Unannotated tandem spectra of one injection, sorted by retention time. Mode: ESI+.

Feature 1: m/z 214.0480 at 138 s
- [90.905] 8
- [99.089] 8
- [106.026] 9
- [107.049] 14
- [112.038] 9
- [149.024] 11
- [155.035] 6
- [168.049] 7
- [170.029] 9
- [185.066] 13
- [189.041] 9
- [193.046] 7
- [204.963] 7
- [214.048] 100

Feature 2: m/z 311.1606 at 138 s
- [107.049] 9
- [110.073] 12
- [113.030] 10
- [131.113] 9
- [136.031] 7
- [137.093] 8
- [141.071] 11
- [149.077] 9
- [159.085] 9
- [166.060] 10
- [175.972] 9
- [179.133] 7
- [191.085] 11
- [192.075] 8
- [193.102] 31
- [204.075] 7
- [208.102] 8
- [209.125] 12
- [211.109] 16
- [213.077] 10
- [215.081] 11
- [223.115] 11
- [224.115] 8
- [225.986] 9
- [238.038] 7
- [242.182] 8
- [247.082] 7
- [251.141] 10
- [254.135] 7
- [260.087] 7
- [266.040] 9
- [276.080] 12
- [294.137] 11
- [309.145] 9
- [309.174] 9
- [311.161] 100

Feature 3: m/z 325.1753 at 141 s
- [83.046] 7
- [120.083] 14
- [123.060] 7
- [125.069] 20
- [126.058] 16
- [130.082] 10
- [153.148] 7
- [163.085] 15
- [170.058] 7
- [171.054] 7
- [179.128] 10
- [181.097] 7
- [183.057] 7
- [187.089] 7
- [201.080] 8
- [207.109] 11
- [211.089] 7
- [219.101] 9
- [224.074] 10
- [224.112] 8
- [225.122] 23
- [227.103] 8
- [230.133] 10
- [242.096] 8
- [246.115] 20
- [251.084] 8
- [251.149] 9
- [274.111] 8
- [280.067] 7
- [281.163] 13
- [289.184] 7
- [294.061] 7
- [306.105] 8
- [307.166] 8
- [323.168] 10
- [325.180] 100

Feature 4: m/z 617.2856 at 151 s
- [97.088] 13
- [122.070] 16
- [163.075] 14
- [166.078] 14
- [166.100] 16
- [186.089] 24
- [188.071] 17
- [190.068] 14
- [191.041] 14
- [192.099] 13
- [195.076] 24
- [202.084] 13
- [204.099] 14
- [219.063] 15
- [221.078] 13
- [223.073] 28
- [236.087] 14
- [246.146] 16
- [255.098] 24
- [283.097] 15
- [298.109] 18
- [303.979] 13
- [352.956] 16
- [396.175] 12
- [419.144] 12
- [434.180] 18
- [460.682] 14
- [473.254] 25
- [593.580] 13
- [596.193] 14
- [599.264] 18
- [602.050] 22
- [614.217] 14
- [615.266] 23
- [615.338] 18
- [617.280] 100

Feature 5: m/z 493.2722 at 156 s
- [84.080] 16
- [86.099] 7
- [128.064] 8
- [142.105] 7
- [143.089] 7
- [152.117] 8
- [168.107] 7
- [171.042] 7
- [199.144] 8
- [202.100] 7
- [213.064] 7
- [220.092] 11
- [221.083] 7
- [223.045] 6
- [227.134] 10
- [230.049] 7
- [248.102] 8
- [249.061] 9
- [249.149] 9
- [289.137] 7
- [292.103] 7
- [311.105] 7
- [329.078] 7
- [361.084] 7
- [362.680] 8
- [378.745] 8
- [413.226] 6
- [414.253] 6
- [426.218] 7
- [465.770] 7
- [474.201] 7
- [475.265] 100
- [476.263] 7
- [477.678] 7
- [491.247] 11
- [493.276] 11

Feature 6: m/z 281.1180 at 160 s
- [84.043] 9
- [86.098] 10
- [101.059] 9
- [103.036] 9
- [108.051] 6
- [111.118] 6
- [126.088] 6
- [129.065] 7
- [133.100] 7
- [138.090] 6
- [151.044] 7
- [161.062] 7
- [181.158] 7
- [187.075] 14
- [189.089] 6
- [189.129] 8
- [193.009] 7
- [193.085] 8
- [203.110] 7
- [219.016] 19
- [227.177] 7
- [232.021] 8
- [234.146] 9
- [237.055] 7
- [242.108] 8
- [245.157] 6
- [249.174] 11
- [250.104] 7
- [252.075] 9
- [262.181] 6
- [263.117] 7
- [271.127] 16
- [278.128] 6
- [279.117] 7
- [279.214] 8
- [281.117] 100

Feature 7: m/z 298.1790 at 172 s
- [83.084] 85
- [96.086] 19
- [110.053] 11
- [117.075] 13
- [122.098] 22
- [124.071] 14
- [126.093] 100
- [127.095] 16
- [136.078] 18
- [152.074] 17
- [164.071] 10
- [166.089] 29
- [179.092] 11
- [181.070] 20
- [184.094] 10
- [195.103] 14
- [197.107] 24
- [198.118] 16
- [208.110] 11
- [211.123] 31
- [212.130] 12
- [214.153] 16
- [220.098] 10
- [224.130] 18
- [226.150] 18
- [236.136] 12
- [241.182] 14
- [261.133] 13
- [266.130] 11
- [268.156] 16
- [269.097] 11
- [270.132] 29
- [271.146] 18
- [284.148] 10
- [285.124] 11
- [285.158] 44

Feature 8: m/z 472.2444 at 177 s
- [95.080] 7
- [120.079] 6
- [125.059] 7
- [140.048] 7
- [158.077] 8
- [166.098] 7
- [172.100] 8
- [173.105] 6
- [180.096] 15
- [183.112] 6
- [189.041] 7
- [191.078] 8
- [198.091] 6
- [199.131] 7
- [214.083] 7
- [214.122] 7
- [227.121] 22
- [242.123] 7
- [254.116] 7
- [259.108] 6
- [271.124] 7
- [279.225] 6
- [287.125] 8
- [287.145] 12
- [302.143] 8
- [303.150] 11
- [311.066] 8
- [343.116] 7
- [345.143] 26
- [346.160] 8
- [347.158] 19
- [353.116] 7
- [369.144] 8
- [458.234] 6
- [469.334] 7
- [472.243] 100

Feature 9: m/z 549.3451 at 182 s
- [136.075] 3
- [164.069] 5
- [180.101] 2
- [195.091] 4
- [196.098] 2
- [197.107] 7
- [198.112] 4
- [209.106] 5
- [210.118] 3
- [211.119] 3
- [223.131] 2
- [224.128] 4
- [225.139] 15
- [226.138] 2
- [227.162] 2
- [239.160] 3
- [241.169] 6
- [270.139] 2
- [271.138] 3
- [285.159] 3
- [299.176] 51
- [300.183] 37
- [301.189] 15
- [400.219] 2
- [424.258] 11
- [425.271] 13
- [426.276] 3
- [547.358] 23
- [549.344] 100

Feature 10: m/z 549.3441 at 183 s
- [136.075] 2
- [195.091] 2
- [197.110] 2
- [210.115] 3
- [211.124] 4
- [224.131] 2
- [225.140] 11
- [226.147] 2
- [227.155] 4
- [239.155] 3
- [240.162] 2
- [269.126] 2
- [271.145] 4
- [285.160] 2
- [299.176] 32
- [300.184] 36
- [301.189] 7
- [424.262] 6
- [425.267] 11
- [426.271] 4
- [547.335] 5
- [549.345] 100

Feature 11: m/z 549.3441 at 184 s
- [164.070] 1
- [195.094] 2
- [197.110] 2
- [211.123] 2
- [212.131] 1
- [223.122] 1
- [225.137] 6
- [226.145] 2
- [239.155] 1
- [241.168] 2
- [269.130] 1
- [271.145] 2
- [285.161] 2
- [299.176] 21
- [300.183] 27
- [301.189] 5
- [424.262] 5
- [425.267] 11
- [426.273] 4
- [547.331] 3
- [549.344] 100

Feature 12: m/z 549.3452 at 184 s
- [164.070] 1
- [195.091] 2
- [196.099] 1
- [197.108] 2
- [210.115] 2
- [211.130] 1
- [213.125] 1
- [225.139] 5
- [226.148] 2
- [227.156] 1
- [239.154] 1
- [241.171] 2
- [271.145] 3
- [281.174] 1
- [285.163] 1
- [299.178] 21
- [300.184] 23
- [301.191] 6
- [424.261] 5
- [425.268] 10
- [426.274] 4
- [547.358] 7
- [549.346] 100

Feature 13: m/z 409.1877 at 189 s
- [83.047] 7
- [93.068] 5
- [105.067] 5
- [123.043] 6
- [179.072] 4
- [189.057] 4
- [193.051] 5
- [199.091] 5
- [207.067] 21
- [219.091] 4
- [221.045] 26
- [235.062] 51
- [236.064] 8
- [249.039] 22
- [267.005] 4
- [267.050] 57
- [268.053] 5
- [277.114] 9
- [285.067] 4
- [291.124] 18
- [293.176] 4
- [305.102] 100
- [306.109] 21
- [323.108] 44
- [324.110] 6
- [341.126] 5
- [342.129] 4
- [353.251] 7
- [371.260] 6
- [373.160] 6
- [374.154] 4
- [391.173] 6
- [407.236] 8

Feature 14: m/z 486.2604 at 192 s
- [103.074] 3
- [123.083] 2
- [129.070] 4
- [149.096] 4
- [156.082] 3
- [161.135] 2
- [167.117] 3
- [179.145] 3
- [180.104] 4
- [203.143] 3
- [212.130] 2
- [221.119] 4
- [225.055] 3
- [227.135] 4
- [231.142] 3
- [251.117] 3
- [255.987] 3
- [265.157] 5
- [273.227] 3
- [285.137] 2
- [319.232] 3
- [345.137] 3
- [359.161] 3
- [361.177] 6
- [425.137] 2
- [428.280] 3
- [428.319] 7
- [435.248] 3
- [449.223] 3
- [453.357] 3
- [460.311] 3
- [467.253] 3
- [471.317] 4
- [483.260] 3
- [484.282] 5
- [486.260] 100

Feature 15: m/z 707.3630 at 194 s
- [120.084] 7
- [134.050] 10
- [152.068] 7
- [162.091] 14
- [178.127] 8
- [188.107] 10
- [192.107] 7
- [195.080] 9
- [201.085] 9
- [210.112] 8
- [244.093] 7
- [252.081] 8
- [252.124] 12
- [268.070] 8
- [279.112] 9
- [280.156] 9
- [281.122] 9
- [283.142] 25
- [290.070] 13
- [310.144] 9
- [323.139] 24
- [327.134] 10
- [340.157] 9
- [345.182] 12
- [369.163] 9
- [374.076] 8
- [379.173] 10
- [383.147] 8
- [398.177] 12
- [439.190] 34
- [456.190] 17
- [457.197] 22
- [480.294] 11
- [564.274] 16
- [582.267] 16
- [707.369] 100

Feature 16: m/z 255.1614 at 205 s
- [95.080] 7
- [116.983] 7
- [142.951] 7
- [149.095] 7
- [150.970] 5
- [151.149] 9
- [167.148] 12
- [173.077] 9
- [173.981] 5
- [175.147] 6
- [176.149] 7
- [177.126] 6
- [178.114] 6
- [187.151] 5
- [192.152] 7
- [193.158] 9
- [195.086] 6
- [195.136] 100
- [196.151] 18
- [197.076] 5
- [209.122] 6
- [209.156] 6
- [217.101] 5
- [218.106] 7
- [221.148] 15
- [230.049] 6
- [232.053] 10
- [235.128] 7
- [236.172] 8
- [236.984] 5
- [237.149] 4
- [250.000] 6
- [252.744] 4
- [253.126] 5
- [255.161] 33

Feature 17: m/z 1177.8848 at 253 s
- [339.268] 7
- [357.281] 100
- [358.283] 25
- [375.291] 8
- [785.592] 30
- [786.597] 16

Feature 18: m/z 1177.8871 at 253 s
- [167.106] 6
- [174.139] 6
- [176.141] 5
- [196.133] 6
- [205.129] 5
- [207.139] 5
- [212.044] 5
- [214.780] 5
- [217.153] 5
- [221.159] 9
- [245.096] 5
- [253.111] 5
- [257.233] 5
- [261.186] 5
- [299.099] 5
- [337.058] 5
- [339.203] 5
- [339.254] 7
- [355.265] 8
- [357.107] 6
- [357.280] 100
- [358.289] 32
- [372.239] 4
- [372.263] 4
- [373.271] 9
- [375.291] 25
- [376.277] 5
- [393.242] 9
- [429.239] 5
- [556.740] 5
- [646.399] 5
- [761.283] 6
- [783.480] 5
- [783.599] 6
- [785.588] 48
- [786.594] 20

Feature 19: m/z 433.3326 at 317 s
- [93.068] 7
- [98.975] 10
- [113.060] 8
- [121.106] 7
- [137.092] 10
- [143.102] 9
- [144.092] 5
- [144.115] 7
- [145.098] 9
- [147.119] 7
- [159.115] 7
- [161.137] 14
- [172.087] 8
- [173.134] 10
- [197.006] 8
- [199.155] 9
- [211.010] 7
- [215.183] 6
- [217.079] 6
- [225.150] 8
- [230.049] 6
- [255.212] 40
- [271.053] 7
- [273.221] 100
- [274.225] 17
- [285.259] 6
- [299.141] 7
- [327.233] 7
- [339.266] 8
- [357.256] 7
- [397.304] 19
- [415.259] 8
- [415.328] 37
- [416.327] 15
- [431.315] 9
- [433.339] 77

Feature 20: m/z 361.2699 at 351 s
- [101.061] 5
- [145.054] 5
- [153.065] 4
- [169.016] 3
- [175.107] 3
- [190.126] 5
- [207.110] 4
- [222.006] 3
- [288.208] 4
- [301.251] 4
- [341.152] 2
- [345.266] 3
- [356.067] 3
- [359.103] 4
- [359.265] 4
- [361.272] 100

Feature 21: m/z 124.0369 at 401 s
- [83.052] 19
- [124.038] 100

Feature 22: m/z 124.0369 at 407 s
- [124.003] 8
- [124.039] 56
- [124.086] 100

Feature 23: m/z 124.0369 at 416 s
- [81.938] 35
- [115.964] 55
- [124.039] 100

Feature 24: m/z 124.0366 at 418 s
- [83.062] 16
- [107.059] 16
- [113.961] 15
- [124.036] 100

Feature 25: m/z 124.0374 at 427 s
- [123.079] 9
- [123.095] 15
- [124.035] 30
- [124.088] 100

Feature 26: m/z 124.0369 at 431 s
- [84.044] 55
- [124.036] 100

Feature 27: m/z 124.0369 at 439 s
- [83.057] 19
- [124.037] 100

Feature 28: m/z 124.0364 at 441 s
- [83.061] 40
- [124.034] 100

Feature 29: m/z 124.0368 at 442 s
- [84.044] 13
- [124.037] 100

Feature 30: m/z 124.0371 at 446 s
- [83.061] 26
- [115.971] 32
- [124.038] 100

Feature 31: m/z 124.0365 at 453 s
- [123.074] 4
- [124.039] 42
- [124.087] 100

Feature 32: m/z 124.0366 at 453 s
- [75.935] 11
- [83.062] 21
- [124.037] 100

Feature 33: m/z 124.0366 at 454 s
- [90.950] 24
- [124.037] 100

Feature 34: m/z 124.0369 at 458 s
- [83.058] 27
- [124.037] 100

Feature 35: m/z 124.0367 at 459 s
- [123.052] 6
- [123.088] 19
- [124.036] 33
- [124.088] 100

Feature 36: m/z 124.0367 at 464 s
- [83.062] 19
- [124.035] 100

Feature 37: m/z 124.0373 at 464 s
- [83.060] 44
- [124.037] 100

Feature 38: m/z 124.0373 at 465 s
- [83.060] 59
- [124.037] 100

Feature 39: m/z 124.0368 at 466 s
- [123.092] 12
- [123.823] 5
- [124.038] 14
- [124.087] 100

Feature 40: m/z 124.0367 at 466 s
- [83.066] 13
- [97.033] 16
- [124.037] 100
